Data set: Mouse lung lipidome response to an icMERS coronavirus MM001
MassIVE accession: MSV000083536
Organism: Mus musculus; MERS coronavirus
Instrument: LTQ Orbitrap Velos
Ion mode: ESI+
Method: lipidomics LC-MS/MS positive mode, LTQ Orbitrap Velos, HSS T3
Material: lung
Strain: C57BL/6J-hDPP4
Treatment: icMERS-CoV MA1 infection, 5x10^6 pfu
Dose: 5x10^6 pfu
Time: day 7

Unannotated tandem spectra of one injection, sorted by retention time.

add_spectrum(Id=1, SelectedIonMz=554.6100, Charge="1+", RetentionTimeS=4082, peak_mz=[535.9218, 297.5601, 296.5450], relInt=[100.0, 27.3, 22.6])

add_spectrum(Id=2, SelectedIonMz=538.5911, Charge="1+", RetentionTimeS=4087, peak_mz=[520.8167, 521.7044], relInt=[100.0, 45.1])

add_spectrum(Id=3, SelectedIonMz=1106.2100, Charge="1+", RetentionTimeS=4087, peak_mz=[553.6108, 552.6074, 554.6138, 296.3311, 297.3346, 535.6008, 536.6035, 534.5977, 300.3251], relInt=[100.0, 49.3, 48.3, 20.4, 15.7, 6.0, 2.8, 2.6, 2.4])

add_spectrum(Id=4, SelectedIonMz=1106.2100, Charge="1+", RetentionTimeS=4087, peak_mz=[553.7638, 552.8774, 554.7851], relInt=[100.0, 56.2, 49.8])

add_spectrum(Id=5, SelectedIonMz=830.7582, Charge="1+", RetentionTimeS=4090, peak_mz=[184.0076, 689.7898, 812.8866, 185.0642, 771.6469, 787.7489, 813.8719, 770.8076, 772.8268, 753.2253], relInt=[100.0, 88.8, 59.6, 15.8, 9.9, 9.6, 7.3, 3.6, 2.6, 2.5])

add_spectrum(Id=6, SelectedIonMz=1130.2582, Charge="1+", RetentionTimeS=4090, peak_mz=[501.4844, 578.8219, 552.7810, 1112.1122, 502.4890, 503.4955, 526.5040, 1113.1786, 554.6479, 527.4810], relInt=[100.0, 93.7, 58.3, 32.5, 31.0, 16.6, 7.4, 7.2, 6.0, 5.7])

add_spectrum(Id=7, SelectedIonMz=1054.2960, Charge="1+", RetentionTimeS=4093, peak_mz=[355.0698, 149.0448, 221.0839, 299.0615, 281.0505, 225.0427, 359.0283, 356.0707, 239.0947, 341.0178], relInt=[100.0, 92.1, 82.7, 77.8, 61.8, 61.7, 59.3, 49.8, 46.7, 35.2])

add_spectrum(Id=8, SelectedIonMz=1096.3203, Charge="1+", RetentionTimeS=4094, peak_mz=[633.6780, 464.4327, 712.7544, 1079.0770, 830.7838, 1080.0806, 786.7520, 634.7559, 713.8521, 632.9554], relInt=[100.0, 58.1, 53.1, 35.9, 26.4, 23.6, 21.2, 17.9, 13.2, 12.3])

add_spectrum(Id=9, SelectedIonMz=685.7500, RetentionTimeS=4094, peak_mz=[554.6137, 553.6105, 132.1382, 133.1414, 552.6077], relInt=[100.0, 39.2, 15.4, 5.8, 4.7])

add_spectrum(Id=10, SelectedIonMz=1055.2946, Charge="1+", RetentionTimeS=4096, peak_mz=[355.1188, 356.0984, 357.1082, 281.1241, 430.1938, 1040.5195, 504.1583, 429.1928, 431.1559, 505.2750], relInt=[100.0, 77.1, 76.7, 51.4, 43.9, 40.9, 36.6, 35.9, 34.3, 33.4])

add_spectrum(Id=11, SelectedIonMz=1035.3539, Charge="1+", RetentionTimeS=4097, peak_mz=[1018.0155, 1017.0541, 553.6107, 975.3414, 627.7516, 552.6384, 473.5036, 408.4026, 1026.5728, 1002.1091], relInt=[100.0, 72.5, 34.9, 33.8, 24.2, 18.6, 17.2, 16.5, 15.1, 14.7])

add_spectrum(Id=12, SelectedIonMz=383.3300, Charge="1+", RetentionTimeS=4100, peak_mz=[365.3594, 327.2003, 366.4005, 163.1464, 323.3202, 157.0883, 328.2095, 322.3958, 229.2369, 217.2414], relInt=[100.0, 31.6, 25.2, 21.4, 17.7, 11.9, 11.0, 8.9, 7.6, 6.8])

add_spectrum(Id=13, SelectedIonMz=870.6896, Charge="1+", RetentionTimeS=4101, peak_mz=[184.0421, 853.9232, 852.9506, 685.7379, 852.0203, 184.8756, 810.8877, 523.5353, 812.8358, 811.8416], relInt=[100.0, 24.1, 21.0, 14.0, 5.9, 3.6, 3.5, 3.2, 3.1, 3.1])

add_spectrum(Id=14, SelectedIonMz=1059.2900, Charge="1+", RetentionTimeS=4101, peak_mz=[357.2044, 358.1423, 356.1744, 431.2222, 1042.3656, 355.1409, 506.2441, 1041.1172, 281.1731, 505.3284], relInt=[100.0, 81.8, 76.6, 76.0, 64.7, 63.4, 56.9, 54.0, 48.7, 47.7])

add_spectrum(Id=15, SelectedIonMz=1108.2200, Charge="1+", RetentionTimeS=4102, peak_mz=[554.6137, 555.6166, 553.6107, 552.6078, 556.6199, 297.3343, 296.3311], relInt=[100.0, 66.4, 64.1, 16.4, 15.6, 4.6, 2.8])

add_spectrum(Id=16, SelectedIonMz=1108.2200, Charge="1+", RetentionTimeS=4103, peak_mz=[554.7463, 553.7767, 555.7131, 556.6848, 552.7780], relInt=[100.0, 68.7, 63.3, 17.1, 16.4])

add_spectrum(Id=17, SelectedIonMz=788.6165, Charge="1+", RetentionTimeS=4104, peak_mz=[184.0650, 770.8477, 603.7537, 771.7992, 185.0486, 647.6653, 769.8895], relInt=[100.0, 14.7, 8.8, 6.7, 6.0, 5.9, 5.7])

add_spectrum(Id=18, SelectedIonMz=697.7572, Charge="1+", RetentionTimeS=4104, peak_mz=[552.6075, 146.1540, 296.3314, 534.5969, 100.1122], relInt=[100.0, 35.3, 12.8, 4.4, 2.3])

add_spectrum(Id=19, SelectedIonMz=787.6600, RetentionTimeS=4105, peak_mz=[184.0842, 769.8624, 185.0612, 769.0741, 727.9127, 729.7355], relInt=[100.0, 29.0, 6.1, 5.6, 2.3, 2.0])

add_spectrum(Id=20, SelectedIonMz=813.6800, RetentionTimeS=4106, peak_mz=[184.0951, 795.8572, 185.1126, 628.6869, 754.7577], relInt=[100.0, 33.9, 3.9, 2.9, 2.1])

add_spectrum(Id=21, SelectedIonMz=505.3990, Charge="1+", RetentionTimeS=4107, peak_mz=[123.1165, 109.1009, 95.0857, 108.0439, 111.1167, 97.1013, 165.1648, 487.6656, 364.1442, 310.1518], relInt=[100.0, 95.3, 85.4, 73.7, 54.3, 54.3, 48.9, 45.1, 40.4, 39.2])

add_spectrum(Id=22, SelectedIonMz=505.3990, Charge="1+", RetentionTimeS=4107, peak_mz=[487.5817, 469.6502, 447.2900, 379.3921, 445.5265, 488.4573, 253.2803, 393.3849, 125.0961, 463.5124], relInt=[100.0, 10.1, 10.0, 6.9, 6.3, 5.9, 5.5, 5.2, 4.6, 4.5])

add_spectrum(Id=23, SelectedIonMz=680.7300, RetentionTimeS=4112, peak_mz=[663.7652, 662.6632, 645.8192, 356.4369, 605.7453, 627.8340, 624.5542, 644.8290, 620.5150, 568.7621], relInt=[100.0, 69.6, 27.4, 18.0, 8.0, 7.8, 6.7, 5.2, 3.3, 2.1])

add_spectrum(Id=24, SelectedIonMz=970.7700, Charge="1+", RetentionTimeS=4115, peak_mz=[624.6183, 953.8993, 648.6279, 649.6115, 625.6067, 952.8519, 623.6373, 647.6864, 337.3139, 338.3242], relInt=[100.0, 95.7, 93.9, 68.0, 64.5, 59.6, 42.3, 40.5, 16.0, 14.8])

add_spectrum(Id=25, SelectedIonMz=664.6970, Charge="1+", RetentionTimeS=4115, peak_mz=[496.2692, 552.3309, 495.2658, 608.3945, 440.2060, 551.3292, 352.3934, 646.6805, 439.2036, 311.2965], relInt=[100.0, 65.8, 44.1, 16.9, 14.9, 13.8, 10.4, 8.5, 7.9, 6.0])

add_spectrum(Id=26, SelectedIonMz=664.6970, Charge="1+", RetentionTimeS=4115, peak_mz=[608.4822, 629.7779, 647.7158, 646.7659, 607.5844, 552.4250, 611.8240, 551.4118, 606.8848, 604.7430], relInt=[100.0, 58.6, 34.1, 17.4, 13.4, 13.4, 6.2, 5.2, 3.5, 3.1])

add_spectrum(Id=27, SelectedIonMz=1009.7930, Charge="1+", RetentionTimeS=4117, peak_mz=[184.0733, 991.9702, 624.2271, 979.0167, 761.3563, 141.8799, 471.3718, 283.7426, 156.0328, 289.7067], relInt=[100.0, 21.9, 12.2, 11.8, 11.5, 10.3, 10.1, 10.0, 9.9, 9.8])

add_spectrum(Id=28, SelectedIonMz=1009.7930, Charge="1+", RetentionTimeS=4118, peak_mz=[992.1415, 991.2662, 924.8854, 949.9751, 993.0421, 952.0264, 974.1383, 948.4208, 639.4371, 964.0826], relInt=[100.0, 24.1, 23.0, 19.5, 11.0, 10.8, 8.2, 7.8, 7.5, 5.6])

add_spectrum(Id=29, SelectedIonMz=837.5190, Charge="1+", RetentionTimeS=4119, peak_mz=[778.8112, 777.8982, 820.0344, 820.7489, 340.1151, 652.7809, 654.7438, 781.9410, 818.9441, 780.7480], relInt=[100.0, 15.4, 9.1, 6.9, 6.4, 5.7, 3.9, 3.8, 2.8, 2.7])

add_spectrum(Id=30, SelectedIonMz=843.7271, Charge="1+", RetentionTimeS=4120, peak_mz=[184.1056, 827.8927, 826.8370, 522.6367, 659.7856, 523.6365, 185.0357, 575.7343, 571.6700, 573.7152], relInt=[100.0, 60.2, 29.7, 19.8, 19.3, 17.9, 8.7, 8.4, 6.9, 6.7])

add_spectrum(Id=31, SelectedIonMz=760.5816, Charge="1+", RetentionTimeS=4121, peak_mz=[184.0481, 742.8574, 741.9255, 743.7567, 185.1203, 619.7362, 714.9307, 504.3165, 505.2492], relInt=[100.0, 20.3, 8.1, 4.4, 4.4, 3.2, 2.7, 2.4, 2.2])

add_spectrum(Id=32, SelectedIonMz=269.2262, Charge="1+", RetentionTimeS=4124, peak_mz=[213.1880, 251.1924, 93.1073, 199.1671, 189.2131, 175.1816, 227.1828, 177.2214, 159.1780, 173.1217], relInt=[100.0, 54.5, 36.9, 36.5, 36.4, 34.6, 32.9, 29.3, 27.1, 27.1])

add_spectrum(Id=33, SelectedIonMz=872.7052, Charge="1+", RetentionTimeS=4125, peak_mz=[184.1394, 687.8083, 855.9163, 855.0127, 854.0016, 575.6202, 185.1701, 599.6622, 815.0132, 814.0967], relInt=[100.0, 49.3, 37.5, 29.8, 12.4, 8.5, 6.8, 5.8, 5.4, 4.9])

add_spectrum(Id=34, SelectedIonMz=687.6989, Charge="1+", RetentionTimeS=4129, peak_mz=[669.8249, 555.7354, 554.7390, 463.5214, 519.6084, 561.6474, 477.5331, 435.4891, 547.6616, 603.7006], relInt=[100.0, 22.4, 12.3, 10.5, 9.7, 9.4, 9.3, 9.2, 9.2, 9.1])

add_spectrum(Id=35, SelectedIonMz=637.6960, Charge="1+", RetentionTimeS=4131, peak_mz=[620.7234, 591.8175, 619.6125, 591.1204, 605.7550, 602.8864, 571.8532, 544.7987, 259.2184, 581.4246], relInt=[100.0, 77.2, 61.1, 14.5, 7.4, 6.4, 6.2, 6.1, 5.7, 5.5])

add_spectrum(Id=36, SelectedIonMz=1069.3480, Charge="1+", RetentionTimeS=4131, peak_mz=[221.0839, 225.0424, 149.0448, 239.0945, 299.0616, 222.0845, 281.0507, 226.0439, 167.0551, 295.1019], relInt=[100.0, 97.6, 64.1, 46.6, 40.3, 25.1, 24.1, 18.2, 16.8, 15.6])

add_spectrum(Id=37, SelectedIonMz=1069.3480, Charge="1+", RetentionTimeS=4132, peak_mz=[221.0842, 225.0428, 149.0449, 239.0946, 299.0616, 281.0509, 222.0846, 226.0427, 295.1031, 300.0617], relInt=[100.0, 89.2, 66.8, 44.5, 39.6, 31.9, 23.3, 17.5, 15.8, 13.6])

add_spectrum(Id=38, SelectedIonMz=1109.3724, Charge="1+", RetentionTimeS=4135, peak_mz=[1093.1395, 1092.1798, 506.4590, 554.7711, 502.4602, 555.8179, 1051.8274, 527.4465, 1053.2144, 484.5634], relInt=[100.0, 77.5, 54.2, 51.6, 48.4, 43.4, 36.7, 35.7, 34.8, 30.0])

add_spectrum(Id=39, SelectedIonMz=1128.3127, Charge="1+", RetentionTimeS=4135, peak_mz=[355.1320, 429.2089, 430.1952, 1112.3473, 503.1001, 356.1868, 341.1031, 281.1552, 342.1456, 504.1371], relInt=[100.0, 97.4, 68.9, 51.6, 39.6, 36.7, 33.3, 22.0, 19.5, 18.4])

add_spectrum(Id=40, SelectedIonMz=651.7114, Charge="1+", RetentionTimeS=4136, peak_mz=[633.7088, 634.6635, 341.3787, 616.7017, 323.3906, 593.5411, 635.3273, 387.2747, 591.8858, 595.6000], relInt=[100.0, 57.1, 8.6, 6.6, 6.5, 6.3, 5.8, 5.7, 5.5, 5.3])

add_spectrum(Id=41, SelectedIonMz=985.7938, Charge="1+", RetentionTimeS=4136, peak_mz=[184.0732, 185.0768, 733.4802, 125.0002, 442.2757, 397.3296, 548.3275, 874.8763, 408.7209, 731.0712], relInt=[100.0, 8.9, 8.1, 6.3, 6.0, 5.8, 5.6, 5.6, 5.5, 5.4])

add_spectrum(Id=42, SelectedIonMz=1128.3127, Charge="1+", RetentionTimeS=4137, peak_mz=[429.0910, 355.0847, 341.0006, 503.1521, 281.0518, 1111.3284, 266.9952, 501.5403, 325.0162, 576.6563], relInt=[100.0, 91.3, 32.2, 30.2, 28.3, 22.6, 9.2, 9.2, 7.5, 7.5])

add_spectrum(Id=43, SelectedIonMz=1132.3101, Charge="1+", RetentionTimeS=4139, peak_mz=[431.1575, 580.7908, 552.8047, 553.7723, 1115.5409, 355.1774, 1132.3016, 430.2836, 579.8861, 505.2141], relInt=[100.0, 92.5, 80.3, 66.7, 65.7, 59.3, 58.6, 50.4, 44.0, 42.1])

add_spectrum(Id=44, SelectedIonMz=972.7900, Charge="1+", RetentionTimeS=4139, peak_mz=[955.9492, 650.7133, 954.9287, 651.7043, 649.6779, 625.6553, 626.6664, 645.6337, 624.6882, 652.6957], relInt=[100.0, 73.6, 64.0, 54.4, 28.8, 23.5, 23.1, 18.6, 17.3, 15.7])

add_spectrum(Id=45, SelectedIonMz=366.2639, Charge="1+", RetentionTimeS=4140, peak_mz=[284.2946, 308.7505, 348.2156, 135.0013, 330.2056, 121.1020, 134.8640, 196.1164, 115.9608], relInt=[100.0, 40.8, 38.7, 38.6, 36.2, 33.5, 32.0, 31.2, 27.2])

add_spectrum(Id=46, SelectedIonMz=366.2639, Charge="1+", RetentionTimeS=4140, peak_mz=[348.3186, 349.3592, 331.3922, 306.2621, 321.3919, 295.3263, 279.2405, 324.3581, 322.3900, 309.1826], relInt=[100.0, 93.9, 39.9, 35.4, 21.9, 11.3, 11.2, 10.0, 9.3, 8.2])

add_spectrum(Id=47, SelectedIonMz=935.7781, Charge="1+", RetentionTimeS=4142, peak_mz=[918.0723, 875.7604, 919.0133, 917.2233, 877.8347, 876.7961, 900.9072, 880.1726, 900.0448, 552.8845], relInt=[100.0, 84.7, 32.9, 28.5, 22.8, 21.1, 19.3, 18.2, 15.6, 14.6])

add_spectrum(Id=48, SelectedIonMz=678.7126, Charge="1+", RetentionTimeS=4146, peak_mz=[661.7488, 660.8605, 565.7516, 643.8318, 564.7206, 323.3783, 620.8253, 642.8796, 662.5762, 659.8693], relInt=[100.0, 89.6, 20.8, 11.8, 10.5, 5.9, 3.9, 3.7, 3.7, 3.6])

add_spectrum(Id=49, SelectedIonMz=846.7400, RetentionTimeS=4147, peak_mz=[829.8512, 575.6124, 549.6191, 548.6212, 574.6299, 601.6484, 184.0924, 600.6490, 547.6118, 811.8788], relInt=[100.0, 30.3, 26.7, 24.9, 23.6, 21.5, 15.3, 14.4, 11.0, 9.4])

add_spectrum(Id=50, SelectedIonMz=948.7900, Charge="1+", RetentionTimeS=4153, peak_mz=[931.9167, 930.9708, 650.6384, 651.6418, 600.6056, 601.6445, 599.5880, 649.6812, 652.6464, 653.6575], relInt=[100.0, 53.8, 28.8, 25.0, 17.8, 13.4, 11.7, 11.1, 10.2, 6.4])

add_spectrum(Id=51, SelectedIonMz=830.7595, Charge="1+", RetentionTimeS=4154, peak_mz=[184.0693, 812.8927, 689.7941, 813.9518, 563.6119, 509.5700, 771.6837, 184.9894, 548.6591, 772.7982], relInt=[100.0, 58.5, 37.1, 18.6, 12.5, 11.6, 8.9, 8.3, 8.0, 4.9])

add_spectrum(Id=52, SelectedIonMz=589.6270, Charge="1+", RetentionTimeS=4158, peak_mz=[571.7167, 151.1604, 505.6646, 519.7781, 193.2482, 553.7263, 572.6672, 365.4461, 309.3791, 351.3717], relInt=[100.0, 12.2, 10.2, 10.0, 7.7, 7.5, 7.1, 7.0, 6.6, 6.5])

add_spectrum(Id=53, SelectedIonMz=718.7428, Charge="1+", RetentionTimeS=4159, peak_mz=[701.8335, 700.8772, 577.6445, 184.0534, 683.8070, 603.6625, 699.9662, 690.9435, 658.7426, 660.8213], relInt=[100.0, 42.5, 26.6, 14.2, 8.2, 7.8, 7.4, 3.6, 3.4, 2.8])

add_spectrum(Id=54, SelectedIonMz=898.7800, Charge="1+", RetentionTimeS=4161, peak_mz=[881.9039, 601.6340, 600.6524, 881.0435, 599.6744, 863.9196, 882.6100, 598.6479, 602.6340, 603.6832], relInt=[100.0, 29.0, 24.5, 15.1, 11.4, 4.6, 3.5, 2.9, 2.3, 2.2])

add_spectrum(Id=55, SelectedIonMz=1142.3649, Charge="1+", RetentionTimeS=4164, peak_mz=[369.2211, 295.1409, 281.0959, 501.4669, 1124.2338, 1125.3597, 443.2215, 265.1462, 557.6948, 502.5367], relInt=[100.0, 79.4, 41.8, 27.8, 25.7, 14.2, 7.1, 6.8, 6.5, 5.4])

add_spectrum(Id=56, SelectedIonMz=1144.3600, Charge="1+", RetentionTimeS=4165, peak_mz=[369.2178, 295.1274, 370.2702, 371.2437, 1126.1869, 281.1212, 296.2554, 1127.2833, 592.8942, 282.2403], relInt=[100.0, 64.4, 57.5, 56.8, 34.5, 33.7, 22.5, 22.1, 15.7, 15.2])

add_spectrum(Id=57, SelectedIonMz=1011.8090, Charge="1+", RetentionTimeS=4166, peak_mz=[994.2014, 993.4504, 952.0675, 995.0615, 923.4161, 996.0582, 1002.9563, 954.0676, 976.1820, 936.0756], relInt=[100.0, 41.7, 23.0, 18.8, 18.8, 14.2, 13.9, 13.2, 13.1, 8.8])

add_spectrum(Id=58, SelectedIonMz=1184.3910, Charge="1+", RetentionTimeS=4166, peak_mz=[557.5946, 574.5968, 558.5829, 501.7972, 1150.2482, 582.6575, 610.7122, 573.4115, 1167.4502, 1156.0614], relInt=[100.0, 89.9, 69.0, 39.5, 39.5, 35.9, 31.6, 27.2, 26.9, 25.9])

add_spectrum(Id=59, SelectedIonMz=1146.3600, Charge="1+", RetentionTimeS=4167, peak_mz=[295.1420, 371.2542, 594.8303, 1128.3287, 370.2413, 283.1036, 297.1582, 1129.2429, 369.2339, 296.2362], relInt=[100.0, 96.9, 92.8, 91.6, 65.7, 58.5, 53.1, 43.6, 31.7, 31.0])

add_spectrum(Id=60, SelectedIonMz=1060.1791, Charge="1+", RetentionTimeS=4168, peak_mz=[1060.1648, 1042.1450, 613.8121, 612.7997, 264.3127, 1043.1188, 1002.0289, 630.7560, 614.7382, 1000.0619], relInt=[100.0, 37.7, 30.2, 17.2, 15.5, 15.2, 10.4, 9.6, 7.3, 6.2])
